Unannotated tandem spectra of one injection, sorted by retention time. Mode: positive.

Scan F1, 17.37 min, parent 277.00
121.1005 68
123.0429 46
149.1368 51
151.0832 25
171.1288 27
173.8734 55
259.1174 100

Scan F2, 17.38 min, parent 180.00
94.9746 15
108.0825 47
120.0868 17
121.1019 100

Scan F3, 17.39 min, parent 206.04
67.0573 44
73.0235 17
81.0717 35
91.0495 37
92.0550 9
116.0570 21
117.0627 21
124.0816 43
130.0776 11
132.0896 11
146.1024 100
160.0925 49
164.0783 25
170.1092 63

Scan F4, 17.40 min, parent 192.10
59.0455 11
77.0396 25
92.0543 27
131.0785 65
132.0919 100

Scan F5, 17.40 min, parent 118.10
55.9345 9
58.0649 100
59.0735 18
59.9297 11
59.9382 5
61.9262 10
72.9381 6
76.9327 12
116.0587 10

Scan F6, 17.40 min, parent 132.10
61.9272 5
62.9289 100
89.9358 9
90.9030 37
103.9535 21

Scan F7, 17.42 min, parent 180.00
68.0506 100
78.0383 36
92.0597 78
165.0661 52

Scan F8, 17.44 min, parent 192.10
59.9338 67
64.9344 93
110.0702 61
116.0643 62
133.0515 100

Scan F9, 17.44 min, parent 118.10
55.9323 14
56.0504 5
57.9345 8
58.0640 100
59.0732 34
59.9290 19
61.9271 13
71.9303 9
72.9371 14
76.9320 25
76.9357 6
98.9595 3

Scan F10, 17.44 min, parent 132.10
55.9332 6
61.9313 5
62.9278 100
72.9312 10
90.9040 37
92.0535 6
102.9510 4
103.9550 32

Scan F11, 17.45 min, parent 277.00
56.9675 100
57.9335 67
95.0825 29
105.0703 45
135.1141 17
175.1307 58
217.8504 22

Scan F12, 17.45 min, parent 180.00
73.0265 82
108.0783 100

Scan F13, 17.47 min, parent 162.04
57.9346 12
70.0626 5
70.0678 3
72.0412 7
73.0280 100
92.0539 7
98.9582 3
116.0701 75
134.0643 6
146.0979 16

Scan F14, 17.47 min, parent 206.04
73.0268 15
160.1048 100

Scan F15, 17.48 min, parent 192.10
59.9291 42
74.0326 31
105.0665 37
119.9526 100

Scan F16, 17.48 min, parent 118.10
56.0456 3
58.0645 100
59.0705 24
59.9291 10
61.9290 8
72.9341 7
72.9432 6
76.9305 25
89.9373 9

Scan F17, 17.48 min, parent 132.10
55.9310 9
61.9259 16
62.9281 100
90.9027 37
103.9537 34

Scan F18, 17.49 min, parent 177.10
55.0521 9
57.9344 14
59.0473 5
59.9291 20
77.0392 11
91.0558 19
93.0702 11
94.8980 68
95.0849 10
98.9582 4
107.0875 6
119.0921 13
121.0247 9
121.1047 18
131.0861 9
135.1123 12
135.9260 100
149.0236 42

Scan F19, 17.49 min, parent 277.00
55.0546 23
56.9649 84
109.0837 8
217.8628 69
231.0921 100
233.2077 47
275.1747 39

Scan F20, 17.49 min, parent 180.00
73.0278 100
135.0762 63
137.9574 63

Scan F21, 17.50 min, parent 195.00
51.0246 6
55.0511 15
67.0554 22
69.0676 17
77.0378 43
83.0838 12
89.0578 13
91.0504 11
93.0363 11
93.0710 11
95.0475 36
107.0826 15
121.0268 94
121.1019 10
123.0800 10
149.0630 45
167.0692 100
177.1599 25

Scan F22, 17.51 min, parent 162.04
57.9329 3
58.9428 6
70.0616 7
73.0282 100
98.9598 4
99.9649 4
116.0688 78
131.0725 7
132.0771 4
143.9753 2
144.0605 7
146.0985 16

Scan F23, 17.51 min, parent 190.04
57.9366 100

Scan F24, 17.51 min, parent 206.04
73.0312 29
165.0789 100
188.1020 15

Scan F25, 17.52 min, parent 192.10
67.0538 19
91.0593 7
119.9527 100
151.0618 42

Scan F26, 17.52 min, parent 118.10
58.0658 100
59.0720 31
59.9288 20
61.9260 13
71.9340 6
72.9344 13
76.9292 19
89.9093 4

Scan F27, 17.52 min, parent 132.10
55.9361 6
62.9290 100
90.9026 39
103.9523 4

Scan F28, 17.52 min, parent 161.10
91.0561 33
119.0855 11
128.0616 17
133.0630 24
145.0766 6
146.0824 100
161.1016 92

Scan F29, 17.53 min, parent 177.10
57.9347 6
57.9398 5
59.9306 11
65.0406 13
91.0552 6
94.9003 69
95.0452 4
97.9940 7
98.9580 6
100.9550 5
100.9623 9
107.0845 9
119.0485 5
121.0994 12
131.0830 13
135.9246 100
149.0217 36
149.0327 8

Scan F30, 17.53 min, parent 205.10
67.0538 7
74.9348 7
91.0533 16
123.0700 9
123.0822 36
145.0996 39
149.0206 100
160.9855 62

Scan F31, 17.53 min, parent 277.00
56.9641 11
83.0823 4
93.0719 14
129.8802 22
149.1124 12
155.1077 12
165.0648 25
171.0278 25
175.0626 48
209.0567 14
217.8611 7
221.0919 22
275.1846 100

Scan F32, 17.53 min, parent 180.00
57.0696 34
73.0257 51
108.0761 100
136.0863 35
137.9600 35

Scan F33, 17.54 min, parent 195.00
51.0220 11
55.0564 11
77.0378 44
79.0547 11
93.0324 11
93.0363 12
93.0681 10
95.0470 100
95.0847 10
97.0594 10
105.0681 10
107.0764 21
121.0283 67
121.1024 24
149.0596 40
163.0706 16
167.0710 98
177.1623 77

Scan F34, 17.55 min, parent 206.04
73.0289 81
160.0922 100

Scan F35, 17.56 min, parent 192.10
133.0694 100

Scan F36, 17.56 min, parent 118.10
55.9324 8
58.0647 100
59.0722 45
59.9283 18
61.9289 8
71.9283 3
72.9350 19
76.9303 15
76.9371 12

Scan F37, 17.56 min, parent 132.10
55.9371 9
61.9267 7
62.9286 100
90.9018 33
103.9540 32

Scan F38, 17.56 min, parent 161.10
56.9610 20
79.0552 8
90.0486 33
91.0540 8
120.0765 38
133.0653 100
146.0789 42

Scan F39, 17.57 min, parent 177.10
57.9367 9
59.9293 5
59.9341 2
65.0372 10
91.0544 18
91.9796 14
94.8987 84
100.9553 8
121.0270 29
128.9637 7
135.1137 7
135.9265 100
149.0271 68
159.0874 8

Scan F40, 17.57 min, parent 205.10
77.0376 24
128.0600 10
149.0211 100
161.0643 35
205.0968 78

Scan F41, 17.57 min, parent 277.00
56.9626 11
105.0696 15
115.0053 16
129.8786 17
149.1193 37
217.1669 44
217.8570 11
231.0889 57
275.1864 100

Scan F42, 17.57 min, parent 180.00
73.0290 88
94.9710 100
108.0837 80

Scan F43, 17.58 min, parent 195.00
65.0366 14
67.0550 6
77.0379 62
83.0882 4
89.0631 14
91.0533 5
93.0318 14
93.0679 14
95.0484 83
121.0285 36
121.1023 12
123.0766 26
135.1183 14
149.0516 4
149.0653 19
163.0719 5
167.0702 100
177.1682 29

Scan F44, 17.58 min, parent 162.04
70.0635 17
72.0457 12
73.0284 100
99.9664 3
116.0691 52
134.0751 3
146.0958 11

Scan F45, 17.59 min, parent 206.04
206.1100 100
206.1496 25

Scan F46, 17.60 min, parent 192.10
105.9584 100

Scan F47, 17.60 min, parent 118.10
58.0653 100
59.0711 20
59.9293 16
61.9257 7
71.9279 13
72.9357 14
76.9311 14

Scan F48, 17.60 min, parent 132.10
55.9342 17
61.9283 17
62.9279 100
63.9248 8
71.9268 2
90.9022 60
102.9535 5
103.9532 65

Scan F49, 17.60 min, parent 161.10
57.9329 27
73.9308 15
84.9594 24
98.9746 26
117.0762 19
131.0605 40
133.0629 10
133.0748 30
145.0699 32
146.0789 63
161.0995 100

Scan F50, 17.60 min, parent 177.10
57.9343 5
59.0469 2
59.9288 13
77.0352 15
91.0545 9
94.8987 59
98.9599 8
101.0579 2
107.0940 5
121.0296 7
121.0980 7
129.0708 4
131.0839 5
135.9273 100
144.0643 8
149.0228 19

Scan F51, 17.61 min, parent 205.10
77.0376 8
105.0718 28
117.9550 10
117.9615 30
123.0474 20
123.0810 88
133.1028 21
144.0626 22
145.1022 55
149.0211 100
160.9945 12

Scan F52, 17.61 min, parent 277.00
127.8661 49
217.8612 32
231.1190 66
235.8587 100

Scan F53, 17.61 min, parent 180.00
96.8961 75
97.9431 100
138.0886 30

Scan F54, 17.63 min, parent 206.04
118.9517 100

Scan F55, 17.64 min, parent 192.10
105.9513 100
149.1186 59
151.0588 60

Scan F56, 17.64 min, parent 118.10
58.0643 100
59.0725 31
59.9305 10
61.9290 12
71.9270 4
72.9370 21
76.9312 15

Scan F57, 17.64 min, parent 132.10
55.9314 4
61.9279 10
62.9287 100
89.9444 16
90.9017 43
103.9567 18

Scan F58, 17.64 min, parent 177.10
57.9342 12
59.9287 15
65.0388 7
72.9353 18
77.0415 5
91.0562 12
94.9007 85
101.0576 8
131.0848 5
135.1062 26
135.9252 100
147.0522 2
149.0214 42

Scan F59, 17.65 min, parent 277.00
217.8613 73
229.0667 25
231.0975 100

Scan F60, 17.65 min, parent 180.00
73.0290 100
77.0356 68
97.9363 77
136.0684 45

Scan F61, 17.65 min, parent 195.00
51.0232 5
69.0340 4
77.0380 58
89.0570 2
93.0350 16
93.0667 2
95.0483 74
121.0299 45
121.1043 16
123.0793 4
131.0876 10
136.0511 12
139.0392 8
149.0505 19
149.0631 22
167.0683 100

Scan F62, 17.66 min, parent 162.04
56.9648 5
57.9354 5
70.0641 10
70.0745 3
72.0401 6
73.0285 100
88.0746 6
106.0661 3
116.0690 66
126.9755 4
146.1005 27
147.0899 2

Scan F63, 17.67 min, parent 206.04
115.0720 100

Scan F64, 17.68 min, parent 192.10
192.1299 67
192.1761 100

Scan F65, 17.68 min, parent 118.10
51.9394 3
55.9348 6
58.0643 100
59.0725 16
59.9297 14
61.9264 18
72.9369 15
76.9324 48
118.0976 14

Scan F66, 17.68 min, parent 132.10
55.9337 3
62.9291 100
62.9855 4
63.9289 4
89.9302 5
90.9009 45
103.9571 29

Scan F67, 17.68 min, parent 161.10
56.9642 12
84.9559 15
117.0661 69
131.0598 100
133.0655 92
143.0793 19
145.0726 77
146.0850 19
161.0966 60

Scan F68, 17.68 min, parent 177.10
57.9350 6
59.9297 15
81.0710 6
91.0559 9
93.0721 2
94.8998 58
98.9590 3
100.9565 24
121.0282 9
121.0973 2
128.0626 5
135.9288 100
149.0237 16
159.0769 3

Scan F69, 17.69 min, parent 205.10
105.0737 35
117.0619 12
121.0965 50
123.0780 100
144.0805 14
149.0243 69

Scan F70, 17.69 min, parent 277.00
59.0503 42
115.0054 24
121.0911 12
133.0627 19
147.0856 53
229.0733 100
235.1623 34
235.8545 51

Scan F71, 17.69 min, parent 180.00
51.9398 69
138.9634 100

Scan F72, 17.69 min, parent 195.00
55.0518 3
65.0381 16
67.0553 8
77.0364 35
89.0603 6
93.0328 3
95.0482 63
95.0832 6
121.0273 53
121.0616 7
121.0919 9
125.0551 5
133.0879 7
149.0581 36
151.0766 10
163.0780 5
167.0685 100
177.1721 21

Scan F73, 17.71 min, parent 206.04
73.0275 100
150.0227 57

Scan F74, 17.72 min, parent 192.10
105.9553 67
132.9031 100

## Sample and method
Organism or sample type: Mus musculus
Instrument: ABI Sciex 5600 TripleTOF
Preparation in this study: Serum extracted with 4 volumes cold methanol with deuterated internal standards, dried, redissolved in 10% acetonitrile; reversed-phase UPLC BEH C18, ABI Sciex 5600 TripleTOF.
Genotype: wild type
Treatment: untreated control
Material: serum
This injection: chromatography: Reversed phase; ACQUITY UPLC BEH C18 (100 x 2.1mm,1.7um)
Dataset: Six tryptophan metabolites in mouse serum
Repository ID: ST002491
